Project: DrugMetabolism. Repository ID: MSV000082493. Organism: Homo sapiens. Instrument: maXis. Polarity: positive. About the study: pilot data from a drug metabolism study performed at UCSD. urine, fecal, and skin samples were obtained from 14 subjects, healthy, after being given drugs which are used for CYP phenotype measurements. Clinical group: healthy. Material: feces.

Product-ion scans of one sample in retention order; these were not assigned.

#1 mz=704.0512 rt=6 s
84.9062 6
342.2258 2
360.9467 3
514.7986 3
532.5279 3
543.1320 3
544.4449 2
590.7784 2
601.1833 2
610.9157 2
618.3851 3
622.9396 2
625.8856 3
641.0331 3
643.9064 3
644.0117 100
645.0223 16
648.0277 2

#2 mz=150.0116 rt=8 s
84.9539 16
105.0327 22
116.9686 16
122.0156 18
128.0219 28
150.0117 100

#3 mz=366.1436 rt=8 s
173.9116 17
219.8252 31
231.9267 21
243.0993 21
264.0160 16
289.9206 26
298.8866 40
320.8739 33
364.0226 30
366.1437 100

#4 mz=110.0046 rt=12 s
82.0086 78
83.0090 12
83.0517 3
84.0781 3
86.9879 95
87.9892 6
88.9846 3
96.9828 17
100.0199 100
101.0206 21
104.9982 95
105.9987 8
107.0264 5
110.0035 66

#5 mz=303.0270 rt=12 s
151.9248 5
184.9612 7
190.9842 9
200.9717 11
201.9718 19
202.9473 4
202.9681 6
209.0028 4
213.1218 9
214.1234 5
214.9385 6
218.9483 4
218.9831 100
219.9826 28
220.9805 32
221.9775 5
232.9300 7
234.9622 7
236.9617 6
240.9506 6
241.0252 4
241.9999 34
243.0007 10
243.0475 5
243.9957 14
245.0114 4
250.9327 7
258.9223 5
258.9546 7
262.9815 5
264.9608 4
277.0214 5
286.1153 4
301.1228 4

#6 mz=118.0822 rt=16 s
100.0716 18
101.0553 31
118.0843 100

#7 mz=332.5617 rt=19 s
97.0218 9
111.0439 8
123.0513 46
136.0592 55
143.0682 6
149.0561 100
150.0584 14
151.1411 7
153.1018 7
177.0622 7
183.0784 10
186.0766 9
187.0741 20
192.0858 6
193.0568 6
197.0911 6
198.0471 6
203.0656 6
209.0966 6
211.0395 7
212.0658 9
214.9936 9
223.1472 6
228.1099 9
250.0016 6
253.0690 10
275.1094 7
279.0220 7
284.1404 8
289.8838 7
290.0719 6
313.0975 13
314.1093 7
315.1233 7
316.1537 8
324.1306 7

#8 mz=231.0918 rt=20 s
81.0271 10
84.0755 10
88.0337 12
100.0733 8
109.0366 9
111.0395 15
115.0460 8
116.0648 49
123.0797 17
130.0826 9
141.0802 8
147.0264 10
155.9723 8
158.0798 10
162.0420 11
162.1053 15
164.0663 10
166.0805 10
167.0589 8
173.1245 10
175.1102 10
182.1058 10
184.0554 12
184.1038 40
185.0875 69
186.0932 20
198.0439 15
201.9843 9
202.0671 14
202.0912 10
214.0892 8
215.0081 8
215.1379 13
229.1149 8
229.1637 13
231.0904 100

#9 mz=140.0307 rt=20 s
94.0301 5
95.0452 6
95.0825 5
97.0653 7
112.0364 8
121.0350 6
121.0620 10
122.0179 6
140.0310 100

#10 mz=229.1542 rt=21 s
97.0677 6
100.0729 5
109.0545 7
114.0585 7
115.0355 8
116.0671 5
124.0691 9
134.9934 7
136.0699 11
142.0821 5
143.0782 7
143.1001 9
144.9543 7
145.9292 6
149.0410 6
154.1193 6
158.0250 6
162.0075 6
165.0616 6
166.0863 8
167.0870 11
173.1354 8
182.0170 6
182.0771 6
183.1108 8
184.1124 14
185.1111 7
185.1295 6
186.9577 10
200.0279 6
204.9642 15
210.1083 17
211.0943 6
211.1155 6
212.0945 6
229.1514 100

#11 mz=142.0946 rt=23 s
90.9439 8
97.0650 6
99.9404 4
110.0265 5
112.9555 3
113.9607 12
114.1003 6
115.1036 4
116.9894 4
119.0646 9
123.0371 4
123.0515 6
125.0572 6
130.0042 5
131.9714 3
142.0948 100

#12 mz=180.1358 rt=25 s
113.9418 7
119.0471 6
121.0597 31
122.0672 6
138.9614 8
139.0360 6
147.0643 10
156.0737 7
180.1350 100

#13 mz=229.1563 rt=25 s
110.0652 5
142.0837 8
153.0522 4
163.9626 5
170.9106 4
174.0323 5
181.9544 5
182.1153 4
184.1116 7
185.0946 4
185.1241 5
186.0179 5
186.0734 5
188.9291 4
197.0925 4
204.9689 5
207.0573 6
210.0893 4
212.0559 6
224.8978 4
229.1531 100

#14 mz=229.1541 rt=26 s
105.0227 4
114.0628 6
130.0469 4
132.1074 3
141.0642 3
142.0853 10
163.9384 3
176.9821 4
182.0427 4
184.1049 7
186.0663 6
187.0771 3
193.1082 5
194.0829 3
196.1015 3
205.0236 2
208.1033 4
210.0931 4
211.1044 12
213.0988 4
215.0213 5
229.1522 100

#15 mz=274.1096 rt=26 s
84.0384 4
112.9931 5
114.0977 4
116.0645 4
120.9493 4
130.0830 5
135.0330 4
139.0745 5
149.0196 5
156.0329 6
164.9825 5
165.0827 5
182.0819 5
196.0697 7
198.0442 5
200.0683 10
202.2128 4
205.0257 4
205.0465 5
215.0898 20
216.0934 4
226.0722 9
228.0433 4
230.1048 5
232.0920 6
234.9498 5
235.1441 4
240.0561 5
241.0707 4
245.0057 4
249.0512 5
257.1333 4
265.1304 5
271.0477 4
272.1156 4
274.1061 100

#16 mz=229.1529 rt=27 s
81.0310 3
83.0415 4
88.0352 3
95.0834 4
106.0288 4
106.9797 2
115.0743 3
116.0646 3
129.0556 4
142.0816 8
143.0912 5
146.9554 3
149.0579 2
152.0679 2
160.1082 3
163.9364 6
170.0727 2
176.9840 3
181.9534 4
182.0917 3
185.0373 3
185.0995 3
186.9505 13
187.9613 3
197.0077 2
201.0684 3
201.1224 2
204.9659 2
206.9702 2
212.0871 2
217.1232 2
220.1149 3
223.0454 3
229.1542 100

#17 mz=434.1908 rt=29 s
128.0369 6
147.1113 7
169.0838 6
170.0917 6
195.0126 7
210.0874 6
222.1566 8
227.0503 8
228.1212 6
232.0578 8
232.1075 9
254.1005 8
260.1301 9
268.0915 8
282.1024 10
289.2237 7
306.1241 10
323.2021 7
324.1093 7
344.0731 6
348.1237 6
358.9837 6
369.6725 7
370.8147 9
388.1999 7
389.1436 7
390.1557 7
393.1665 6
399.1349 8
400.2097 8
413.8877 7
416.1040 8
416.1819 10
418.1581 7
423.2115 9
434.1857 100

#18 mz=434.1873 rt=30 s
84.0415 3
140.1165 4
149.0541 3
157.0277 3
169.0946 3
170.1018 4
189.0044 3
194.0460 3
248.0983 6
252.0393 3
252.1679 3
258.1492 3
266.0998 2
267.1847 2
272.1373 4
277.0878 4
281.1463 3
288.0528 3
290.1636 3
304.1275 3
314.0792 3
321.0623 4
323.1639 2
325.0470 3
341.0686 5
344.1797 3
346.0865 3
366.0521 3
371.0728 4
384.9994 3
390.1166 3
393.1767 2
403.0237 3
425.6756 3
432.1406 11
434.1907 100

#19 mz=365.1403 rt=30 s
96.0386 4
147.1172 7
148.1095 5
149.0663 5
152.0580 7
167.0875 4
176.1035 4
198.0532 3
199.0925 3
207.0243 11
217.0998 3
221.0685 4
236.1159 3
249.1334 7
258.1392 3
274.0608 6
297.1406 4
299.9776 4
301.0650 3
305.0329 4
308.1321 4
316.1225 5
322.1194 3
327.1003 3
332.6783 7
339.0033 4
339.2153 4
345.0537 4
346.0529 5
346.1259 4
349.0828 4
349.1115 9
351.1512 4
363.0716 3
365.1372 100

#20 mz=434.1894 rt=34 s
169.0985 4
178.9992 2
179.0711 2
182.0587 2
184.9453 2
185.0412 1
201.0678 3
202.0753 2
217.1617 2
218.0932 3
235.0367 2
247.0435 2
249.1814 2
252.0900 3
265.1291 1
270.0470 2
271.1584 2
290.1509 2
304.1048 2
306.1418 2
306.9113 1
322.1450 1
323.0318 2
323.1516 3
333.9973 2
351.1637 1
353.1190 2
372.1482 2
387.1524 2
392.1717 2
415.1152 2
416.1783 4
419.1209 2
432.1704 2
432.2025 2
434.1884 100

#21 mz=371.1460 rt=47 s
102.0487 6
116.0693 14
130.0838 8
140.0663 6
183.1166 6
192.0544 6
212.0948 8
221.0620 6
223.1313 6
227.1026 100
229.1215 6
230.9488 6
237.0423 7
242.0978 12
245.1089 6
271.0655 6
271.9301 7
273.8912 7
273.9410 10
289.1163 12
290.8963 6
303.0287 6
305.8683 9
308.0640 7
323.1198 15
325.1026 9
329.1289 6
335.1291 28
341.0791 12
343.8948 8
353.1425 27
354.1286 6
356.0871 8
369.0842 7
369.1136 7
369.2865 6

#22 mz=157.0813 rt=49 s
106.9896 6
112.1082 14
113.0533 7
124.9979 11
133.0178 6
133.9718 7
139.9597 4
140.0282 6
142.9633 5
143.9804 8
157.0806 100

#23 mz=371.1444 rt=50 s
97.0244 8
113.0556 6
128.0695 17
144.9858 6
149.0544 5
156.0765 6
180.0638 9
183.1108 6
192.0635 21
196.0926 8
209.0923 5
212.0808 5
220.0570 12
227.0994 100
227.1305 8
228.1090 12
229.9188 5
239.0988 10
261.1426 8
263.0962 6
270.0545 8
282.8673 7
305.1066 6
306.9938 5
307.1197 13
323.1220 15
325.1382 6
326.0182 6
333.0512 10
335.1267 29
336.1062 9
343.0076 7
347.6736 6
353.1323 29
362.0979 6
369.1154 6

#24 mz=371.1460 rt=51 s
128.0606 6
132.0576 7
181.0670 6
183.0748 9
192.0619 12
210.0802 8
220.0601 13
227.1009 100
228.1035 20
229.1212 19
239.1018 7
242.0983 9
244.9068 8
273.0043 6
279.9189 6
281.0056 7
289.1619 8
290.0915 7
304.9050 8
305.1164 10
307.9878 6
312.9297 6
316.0313 8
317.1161 13
318.0007 6
323.1231 26
324.1239 10
335.1270 34
335.1734 8
336.1296 12
337.1560 9
341.1057 7
353.1304 44
354.1303 16
355.1458 9
366.7254 6

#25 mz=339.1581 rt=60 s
177.0956 3
247.0721 3
337.1052 100
337.1543 2
339.1562 11

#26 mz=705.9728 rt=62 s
256.1119 3
331.0823 3
362.0528 4
365.1400 3
380.8737 4
412.8658 4
435.0161 5
437.9824 3
503.1353 3
517.9091 4
549.3057 3
558.7992 3
566.9291 3
594.0101 3
608.5455 4
609.0300 3
610.6935 4
627.0914 3
632.7930 3
639.9912 3
644.0129 100
645.0096 16

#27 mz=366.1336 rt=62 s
86.0927 63
122.0563 67
143.0774 65
171.0376 58
207.0979 70
214.0568 44
219.0849 60
219.1136 53
239.0764 51
251.0614 58
258.0687 47
285.0398 65
285.1258 49
285.8708 53
286.0584 47
302.1181 47
354.1437 100
364.1938 98

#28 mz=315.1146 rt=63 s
105.0277 6
127.0284 8
132.9907 7
149.0579 100
150.0263 5
150.0585 14
182.1327 8
199.0675 5
225.0863 6
228.0282 5
232.9646 4
248.8970 4
250.0176 5
261.1501 6
271.1027 4
275.9704 8
279.1283 4
281.9867 7
284.9132 5
292.9679 5
295.1264 9

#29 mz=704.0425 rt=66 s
190.0674 7
227.0713 4
330.0042 4
388.0417 4
388.1075 3
482.8788 3
491.9988 3
502.5401 3
512.9896 6
533.0206 3
538.9594 3
551.9958 4
553.4850 4
556.4932 3
566.3769 5
572.7278 5
602.0302 11
612.0096 5
622.0199 3
644.0144 100
645.0140 12
647.0907 3
663.9742 4
683.2085 4

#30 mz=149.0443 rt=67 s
89.9360 28
102.9725 26
105.0295 100
130.0029 30
132.0019 22
135.0424 38

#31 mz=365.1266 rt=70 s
199.0878 39
203.1390 49
210.1098 51
256.0096 63
273.0922 93
278.0995 88
282.9482 56
283.1229 71
284.8854 49
289.0700 56
296.9962 44
305.1395 44
350.1604 39
359.8701 71
363.1626 100

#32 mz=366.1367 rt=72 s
177.0145 61
210.0508 75
211.0208 45
232.9639 57
243.0932 52
252.9565 48
273.0064 43
296.9761 52
297.0217 55
305.2470 52
322.1631 55
324.8751 45
343.0760 45
350.6888 100
359.3494 89
364.1495 64

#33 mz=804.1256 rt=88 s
181.0768 3
183.0444 5
183.0962 100
184.1040 15
185.0222 4
185.0988 5
187.0521 3
409.0489 4
446.9908 3
569.0961 5
591.2659 3
607.0032 4
613.8701 3
620.8129 3
622.0284 9
630.6629 3
644.0078 14
645.0267 3
646.0058 4
646.7924 6
647.2776 3
661.9669 5
670.8594 3
692.9848 4
699.8536 4
706.0118 4
706.8314 3
748.6145 3
763.9973 3
767.2034 3
792.9602 3
802.1963 3

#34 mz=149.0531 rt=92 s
84.9578 8
98.9471 8
105.0290 13
122.0118 7
130.0809 10
149.0567 100

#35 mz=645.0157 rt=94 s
135.0152 43
330.0795 31
337.1034 69
366.1488 20
405.0388 18
416.9750 32
430.8959 19
454.9263 25
481.0037 22
503.4226 39
546.9522 22
554.5719 34
581.9321 30
589.7149 22
627.2534 22
645.0093 100

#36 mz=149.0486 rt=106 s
105.0284 30
127.9826 33
129.9928 40
132.0004 100

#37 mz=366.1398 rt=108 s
221.0779 57
243.0665 100
303.0053 40
307.0087 40
311.1222 83
331.0045 79
336.9778 55
337.0993 50

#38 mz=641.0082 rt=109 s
211.0438 79
238.0394 47
300.0696 43
325.2764 36
339.3654 64
453.9661 40
455.0611 36
455.8034 43
457.0561 62
464.9790 45
485.4022 72
488.1780 49
501.1183 53
509.1116 94
529.9932 47
535.8750 38
551.8495 36
581.9813 40
597.7020 45
602.0331 85
602.7742 47
610.5632 47
641.0013 100

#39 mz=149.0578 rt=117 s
84.0765 7
105.0395 8
106.0289 13
122.0155 12
130.9588 7
131.9966 6
136.0083 9
149.0562 100

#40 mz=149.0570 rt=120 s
105.0299 19
125.0255 6
127.0380 5
130.0054 8
134.0577 5
145.0155 5
146.0562 9
149.0564 100
